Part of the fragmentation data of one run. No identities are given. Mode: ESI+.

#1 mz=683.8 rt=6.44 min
268.7/5.2%; 284.7/5.4%; 298.8/4.1%; 325.2/4.4%; 354.7/18.9%; 358.4/46.3%
381.4/30.2%; 399.5/3.3%; 428.8/100.0%

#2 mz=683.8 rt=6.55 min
267.0/3.7%; 298.6/5.4%; 325.1/5.2%; 342.4/3.3%; 354.9/4.8%; 357.5/5.5%
358.5/31.9%; 365.4/5.2%; 381.3/35.4%; 383.2/3.0%; 398.7/3.9%; 428.9/100.0%

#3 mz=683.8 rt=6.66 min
238.6/3.9%; 321.3/7.4%; 344.7/4.2%; 354.8/17.2%; 358.4/54.0%; 381.4/15.2%
428.8/100.0%; 683.4/4.5%

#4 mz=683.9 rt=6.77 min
265.3/5.3%; 298.5/4.3%; 321.3/4.3%; 325.0/11.5%; 339.8/4.5%; 354.8/10.4%
357.7/5.4%; 358.5/65.9%; 365.4/3.5%; 381.4/28.2%; 428.8/100.0%

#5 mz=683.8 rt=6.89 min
209.0/3.5%; 325.1/8.7%; 342.3/4.2%; 354.7/16.4%; 358.5/47.3%; 380.7/3.0%
381.4/16.0%; 382.1/3.9%; 428.7/100.0%

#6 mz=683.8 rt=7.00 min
238.3/6.6%; 321.4/3.5%; 325.0/9.1%; 342.1/3.3%; 354.7/10.8%; 358.4/64.9%
380.1/3.7%; 381.4/20.3%; 428.8/100.0%

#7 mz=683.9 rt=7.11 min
284.8/10.0%; 341.5/8.7%; 354.9/8.6%; 358.4/68.5%; 364.5/4.4%; 381.4/43.5%
428.8/100.0%

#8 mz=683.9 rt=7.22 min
267.0/4.4%; 268.8/10.5%; 321.0/3.1%; 325.2/9.4%; 326.9/3.9%; 341.4/4.3%
342.4/3.0%; 354.8/29.3%; 358.4/87.6%; 364.6/3.8%; 365.3/5.2%; 372.7/8.1%
381.5/53.9%; 383.0/5.3%; 428.7/100.0%

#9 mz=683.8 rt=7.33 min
247.7/5.3%; 269.1/3.4%; 284.6/3.4%; 298.3/5.6%; 342.4/7.7%; 354.3/3.6%
354.9/21.6%; 358.6/46.9%; 381.0/8.6%; 381.6/27.0%; 428.8/100.0%

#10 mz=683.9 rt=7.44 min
238.5/3.6%; 284.7/3.2%; 291.8/4.2%; 297.8/3.7%; 325.2/3.1%; 342.3/6.6%
354.8/9.2%; 358.4/31.1%; 365.2/7.2%; 380.7/6.3%; 381.4/34.4%; 418.4/3.0%
428.8/100.0%

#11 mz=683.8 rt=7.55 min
284.6/5.7%; 312.5/3.5%; 354.7/7.9%; 358.5/50.0%; 365.3/5.3%; 381.5/32.1%
428.1/4.0%; 428.8/100.0%

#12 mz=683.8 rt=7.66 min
324.9/3.9%; 342.5/3.6%; 354.9/12.6%; 358.5/42.7%; 365.5/6.1%; 381.4/41.5%
428.7/100.0%

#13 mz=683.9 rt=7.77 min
238.7/7.4%; 247.7/3.6%; 298.5/10.3%; 307.8/7.6%; 312.4/3.6%; 321.5/5.9%
324.7/8.9%; 325.4/3.7%; 341.5/6.3%; 342.2/7.0%; 354.8/14.8%; 357.8/6.4%
358.5/80.8%; 363.2/3.6%; 381.4/46.8%; 428.7/100.0%; 655.1/3.5%

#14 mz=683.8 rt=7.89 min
224.7/3.0%; 284.7/3.0%; 291.7/7.0%; 307.6/5.8%; 354.9/8.9%; 358.4/47.0%
365.3/5.2%; 380.4/6.2%; 381.3/36.3%; 428.8/100.0%

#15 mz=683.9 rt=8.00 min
268.9/3.5%; 298.5/3.8%; 325.1/4.4%; 354.9/15.1%; 357.1/3.3%; 358.5/65.6%
381.4/31.1%; 428.7/100.0%; 665.4/3.1%

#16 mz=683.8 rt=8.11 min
284.2/3.9%; 298.4/3.8%; 325.0/3.7%; 342.3/4.1%; 354.8/15.0%; 358.5/53.1%
381.5/32.9%; 428.7/100.0%; 444.4/3.3%

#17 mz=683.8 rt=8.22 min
298.4/3.5%; 354.7/8.5%; 358.4/41.6%; 381.4/22.8%; 428.7/100.0%

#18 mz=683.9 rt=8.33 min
238.6/5.2%; 268.7/5.3%; 284.7/3.3%; 307.7/3.1%; 354.7/15.0%; 357.8/6.5%
358.5/66.9%; 365.5/4.0%; 381.5/39.2%; 399.1/3.0%; 428.7/100.0%; 625.5/4.0%

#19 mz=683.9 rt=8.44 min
268.9/5.1%; 284.6/6.6%; 298.4/4.9%; 325.1/10.7%; 354.8/13.5%; 357.7/9.1%
358.5/38.5%; 365.5/5.4%; 380.6/4.8%; 381.4/28.0%; 428.7/100.0%; 441.5/5.5%
610.9/3.9%

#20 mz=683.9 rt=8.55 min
224.8/4.0%; 284.7/4.5%; 354.9/17.2%; 358.5/70.6%; 365.2/5.8%; 381.4/24.7%
428.7/100.0%; 446.6/3.8%

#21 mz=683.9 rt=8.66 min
238.6/3.3%; 284.6/3.6%; 321.6/3.8%; 325.1/6.3%; 342.3/12.3%; 354.7/11.9%
358.5/57.2%; 380.5/3.2%; 381.4/39.1%; 428.8/100.0%

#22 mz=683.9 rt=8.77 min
267.0/5.1%; 284.8/8.0%; 298.5/6.5%; 342.3/5.5%; 354.8/16.8%; 357.6/4.3%
358.5/64.1%; 365.4/4.7%; 372.4/3.3%; 381.4/34.4%; 428.7/100.0%

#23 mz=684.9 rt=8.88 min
298.3/3.5%; 325.2/3.1%; 354.8/14.8%; 355.8/4.0%; 358.5/51.7%; 359.5/10.0%
365.6/3.1%; 380.9/3.8%; 381.5/30.7%; 382.5/4.4%; 428.8/100.0%; 429.8/20.3%

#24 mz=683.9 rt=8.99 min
284.3/5.0%; 342.1/3.0%; 354.8/14.5%; 358.4/44.1%; 381.3/36.7%; 428.8/100.0%
488.7/4.2%

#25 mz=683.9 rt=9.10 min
224.5/3.2%; 240.8/5.6%; 324.9/6.7%; 354.8/24.6%; 358.5/65.9%; 365.4/4.1%
381.4/34.1%; 401.0/5.1%; 427.8/3.2%; 428.8/100.0%

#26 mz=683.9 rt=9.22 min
294.4/3.2%; 298.2/7.1%; 307.8/5.5%; 342.4/5.9%; 354.8/15.2%; 358.4/69.5%
381.5/31.5%; 428.0/5.1%; 428.8/100.0%

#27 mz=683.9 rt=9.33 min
308.0/4.4%; 325.0/9.2%; 342.4/3.4%; 354.9/18.2%; 358.3/32.5%; 381.5/28.3%
428.8/100.0%

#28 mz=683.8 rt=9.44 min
238.2/4.3%; 284.6/5.4%; 307.5/3.4%; 325.1/5.7%; 342.6/3.4%; 354.8/10.2%
358.5/53.0%; 365.3/3.5%; 381.4/29.2%; 382.7/3.5%; 394.5/3.5%; 428.8/100.0%

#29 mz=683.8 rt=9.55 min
284.7/8.9%; 286.3/3.0%; 298.8/3.0%; 325.0/4.0%; 342.5/4.2%; 354.7/6.3%
358.4/45.5%; 371.5/5.1%; 381.4/23.0%; 428.7/100.0%; 623.0/3.8%

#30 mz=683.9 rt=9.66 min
266.6/3.9%; 325.1/3.7%; 342.3/5.9%; 354.8/4.8%; 357.6/5.2%; 358.5/42.9%
365.3/3.6%; 380.6/3.0%; 381.5/30.4%; 428.8/100.0%

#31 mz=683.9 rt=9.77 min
321.6/5.4%; 325.0/3.7%; 342.4/8.7%; 354.9/10.5%; 358.5/50.0%; 364.6/5.3%
381.3/33.1%; 428.8/100.0%; 489.0/6.5%; 502.8/3.2%; 615.3/3.5%

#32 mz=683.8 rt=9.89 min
238.4/3.7%; 342.5/6.2%; 354.9/7.5%; 358.6/42.2%; 365.3/4.4%; 380.3/3.3%
381.5/23.4%; 428.8/100.0%

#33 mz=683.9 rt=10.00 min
284.7/3.7%; 294.8/4.3%; 342.4/6.2%; 354.7/11.5%; 357.8/4.2%; 358.6/50.3%
365.2/7.9%; 381.4/34.9%; 428.7/100.0%

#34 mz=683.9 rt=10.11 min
268.9/3.6%; 284.7/4.6%; 291.8/4.5%; 298.6/4.6%; 354.8/13.4%; 358.4/45.3%
367.5/4.5%; 380.8/6.9%; 381.5/22.5%; 428.8/100.0%

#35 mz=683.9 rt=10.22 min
268.9/4.6%; 284.6/4.2%; 307.7/7.4%; 354.8/13.3%; 358.4/64.6%; 365.1/3.1%
381.4/25.7%; 428.1/5.4%; 428.8/100.0%; 446.2/3.0%

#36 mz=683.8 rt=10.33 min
284.4/4.6%; 298.4/4.6%; 325.2/10.2%; 342.3/4.5%; 354.7/8.1%; 358.4/34.6%
381.4/31.2%; 428.8/100.0%; 441.2/4.5%; 488.6/6.5%

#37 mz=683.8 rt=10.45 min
268.9/4.3%; 284.7/6.5%; 307.6/3.2%; 325.3/3.2%; 342.3/4.2%; 354.9/19.6%
358.5/71.3%; 365.3/5.5%; 381.3/34.4%; 428.1/4.2%; 428.8/100.0%; 444.8/3.4%
488.8/4.9%

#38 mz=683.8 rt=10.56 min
224.7/5.2%; 261.6/4.0%; 284.8/3.2%; 324.8/10.0%; 341.5/4.5%; 342.5/4.8%
354.8/13.6%; 357.8/7.6%; 358.5/51.9%; 381.3/36.4%; 396.1/4.2%; 428.8/100.0%

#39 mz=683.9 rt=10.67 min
284.5/6.0%; 294.7/5.2%; 298.6/5.4%; 325.2/3.7%; 342.2/8.3%; 354.9/15.2%
358.4/67.2%; 365.2/5.6%; 380.9/6.3%; 381.5/38.6%; 389.3/3.0%; 428.7/100.0%
481.6/4.8%

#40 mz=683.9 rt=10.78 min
238.4/4.4%; 284.8/4.2%; 298.5/3.0%; 325.1/6.5%; 342.3/5.3%; 354.7/10.2%
358.5/56.6%; 365.5/3.2%; 381.3/35.0%; 428.8/100.0%

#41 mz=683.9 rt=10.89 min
284.7/6.9%; 298.3/4.2%; 307.7/5.3%; 354.8/14.4%; 358.4/59.1%; 372.5/3.6%
381.4/56.5%; 428.8/100.0%; 488.9/5.7%

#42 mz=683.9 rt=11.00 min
307.7/4.0%; 325.1/4.0%; 342.4/3.5%; 354.7/11.3%; 358.4/63.3%; 365.1/3.1%
381.5/34.8%; 428.7/100.0%

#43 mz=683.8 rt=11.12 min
269.0/3.8%; 307.1/3.1%; 354.8/13.1%; 358.4/37.8%; 381.4/23.6%; 428.7/100.0%
445.8/6.3%

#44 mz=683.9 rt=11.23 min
238.1/3.2%; 284.7/6.5%; 298.4/3.6%; 354.8/12.4%; 358.4/54.2%; 365.1/6.0%
381.5/34.4%; 428.8/100.0%; 444.7/3.3%; 488.7/3.6%

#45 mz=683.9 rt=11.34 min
268.7/3.7%; 325.2/5.3%; 354.8/12.5%; 358.5/66.9%; 365.3/7.3%; 380.3/4.3%
381.5/27.7%; 428.8/100.0%

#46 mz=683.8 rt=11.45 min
249.6/6.6%; 269.2/3.6%; 284.5/5.2%; 298.5/4.4%; 325.0/5.6%; 354.8/16.8%
358.5/45.8%; 381.3/37.2%; 428.8/100.0%

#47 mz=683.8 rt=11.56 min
284.7/4.9%; 307.8/3.8%; 340.5/3.5%; 342.6/3.2%; 354.7/18.3%; 357.8/4.6%
358.5/59.8%; 364.8/4.0%; 380.7/5.4%; 381.5/38.6%; 428.8/100.0%; 639.8/3.1%
651.0/3.0%

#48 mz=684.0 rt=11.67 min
284.8/6.7%; 342.3/6.1%; 354.8/6.6%; 358.5/50.0%; 365.3/4.2%; 381.4/39.5%
428.7/100.0%; 488.8/3.2%

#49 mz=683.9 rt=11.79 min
224.9/5.5%; 284.9/4.3%; 298.5/4.1%; 307.7/7.6%; 309.0/3.7%; 325.2/4.9%
342.2/3.6%; 354.9/18.4%; 358.5/68.9%; 365.3/5.4%; 379.7/3.6%; 381.4/32.6%
428.8/100.0%

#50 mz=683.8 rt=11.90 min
298.7/6.4%; 342.2/5.5%; 354.7/10.5%; 358.5/47.7%; 381.4/34.5%; 428.8/100.0%
610.1/3.7%

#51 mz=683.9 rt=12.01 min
284.5/3.8%; 298.5/3.7%; 309.7/5.2%; 354.7/16.1%; 358.4/43.2%; 365.4/5.5%
381.3/21.9%; 428.7/100.0%; 488.6/8.1%

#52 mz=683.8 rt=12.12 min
284.5/3.4%; 325.3/7.5%; 354.8/13.1%; 357.8/5.2%; 358.6/37.1%; 381.4/25.9%
428.7/100.0%; 630.5/3.7%

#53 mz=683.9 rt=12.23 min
266.8/3.8%; 268.9/6.7%; 284.8/3.4%; 354.8/16.3%; 357.1/3.3%; 358.4/41.6%
381.0/5.9%; 381.6/21.5%; 428.7/100.0%; 653.1/3.1%

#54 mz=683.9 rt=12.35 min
298.6/5.3%; 325.3/3.8%; 342.4/7.4%; 354.9/19.4%; 357.8/5.8%; 358.5/47.0%
380.5/4.6%; 381.4/34.5%; 428.1/5.5%; 428.8/100.0%

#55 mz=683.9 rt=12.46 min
284.9/4.6%; 307.6/5.3%; 325.0/6.7%; 342.6/3.7%; 354.7/5.4%; 357.7/6.6%
358.5/52.9%; 372.7/4.2%; 381.5/38.4%; 382.7/12.1%; 395.2/3.2%; 428.1/4.7%
428.8/100.0%; 488.5/6.6%

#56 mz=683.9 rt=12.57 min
284.8/3.6%; 342.2/6.3%; 354.9/8.7%; 358.4/42.0%; 364.5/5.3%; 381.4/31.8%
382.4/3.8%; 401.0/3.1%; 428.8/100.0%

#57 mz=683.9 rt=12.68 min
224.7/3.0%; 268.8/7.7%; 284.7/4.4%; 307.4/3.4%; 325.2/8.0%; 354.8/15.4%
357.7/8.1%; 358.6/46.4%; 365.3/10.6%; 381.3/34.7%; 428.8/100.0%

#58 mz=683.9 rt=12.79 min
354.8/14.6%; 358.5/39.5%; 365.4/3.8%; 381.4/28.8%; 428.8/100.0%; 488.7/5.0%

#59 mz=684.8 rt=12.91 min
284.7/3.5%; 325.1/5.0%; 354.8/19.8%; 355.7/3.8%; 358.4/67.3%; 359.5/7.3%
381.5/30.9%; 382.6/8.8%; 428.8/100.0%; 429.8/29.2%

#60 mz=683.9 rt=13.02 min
238.5/7.6%; 284.7/4.6%; 298.7/3.5%; 309.3/3.5%; 342.2/5.0%; 354.9/13.2%
358.5/37.3%; 376.5/3.5%; 381.4/47.6%; 428.1/5.4%; 428.8/100.0%; 488.6/3.6%

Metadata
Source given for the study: six distinct collections of cyanobacteria
MS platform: LCQ Classic
Preparation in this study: Cyanobacterial extracts fractionated into nine fractions by polarity; LC-MS/MS on an LCQ Classic.
Fraction: D
Dataset: Molecular networking as a dereplication strategy-Figure 3
Accession: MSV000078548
